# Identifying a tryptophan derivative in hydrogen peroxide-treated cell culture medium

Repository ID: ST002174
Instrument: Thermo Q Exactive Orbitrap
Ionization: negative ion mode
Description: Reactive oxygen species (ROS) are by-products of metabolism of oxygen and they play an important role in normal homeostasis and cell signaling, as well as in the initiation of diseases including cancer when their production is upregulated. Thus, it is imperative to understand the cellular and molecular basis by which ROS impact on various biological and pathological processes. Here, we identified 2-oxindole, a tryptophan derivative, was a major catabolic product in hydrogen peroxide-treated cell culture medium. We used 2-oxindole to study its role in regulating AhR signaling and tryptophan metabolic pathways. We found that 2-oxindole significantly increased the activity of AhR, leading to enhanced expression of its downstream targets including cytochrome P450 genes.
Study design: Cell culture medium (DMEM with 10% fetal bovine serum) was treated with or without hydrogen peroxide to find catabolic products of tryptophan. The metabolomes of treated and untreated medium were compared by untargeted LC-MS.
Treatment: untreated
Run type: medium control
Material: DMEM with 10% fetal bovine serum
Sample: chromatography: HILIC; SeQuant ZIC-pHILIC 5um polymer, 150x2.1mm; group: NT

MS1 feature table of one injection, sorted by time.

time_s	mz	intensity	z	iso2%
620	276.9316	1.9e5	-	-
620	251.9451	6.1e4	-	-
620	275.9354	5.3e4	-	-
620	92.9588	3.7e4	-	-
620	380.9057	3.6e4	-	-
621	246.0571	2.0e5	-	-
621	257.9247	7.4e4	-	-
621	98.9483	6.6e4	-	-
621	108.9008	6.4e4	-	-
621	259.9207	4.9e4	-	-
621	253.9416	3.4e4	-	-
621	236.9277	2.6e4	-	-
623	254.9385	9.2e4	-	-
623	197.9573	9.2e4	-	-
623	234.9308	7.8e4	-	-
623	248.0541	7.2e4	-	-
623	346.8914	6.7e4	-	-
623	110.9249	6.0e4	-	-
623	277.9313	3.3e4	-	-
623	338.8955	2.9e4	-	-
623	348.8885	2.7e4	-	-
623	211.0832	2.5e4	-	-
624	126.9025	1.1e5	-	-
624	199.9533	2.9e4	-	-
624	95.9847	2.6e4	-	-
626	145.0510	1.7e5	-	-
626	171.0669	4.0e4	-	-
626	355.9848	2.5e4	-	-
627	98.9476	1.1e5	-	-
627	112.9220	4.3e4	-	-
627	110.8979	4.1e4	-	-
629	299.0248	1.3e5	-	-
629	211.0008	7.0e4	-	-
629	298.0284	2.7e4	-	-
629	231.9525	2.7e4	-	-
629	180.9459	2.5e4	-	-
630	123.9482	1.6e5	-	-
630	90.0087	5.7e4	-	-
630	178.9488	4.7e4	-	-
630	221.0470	4.6e4	-	-
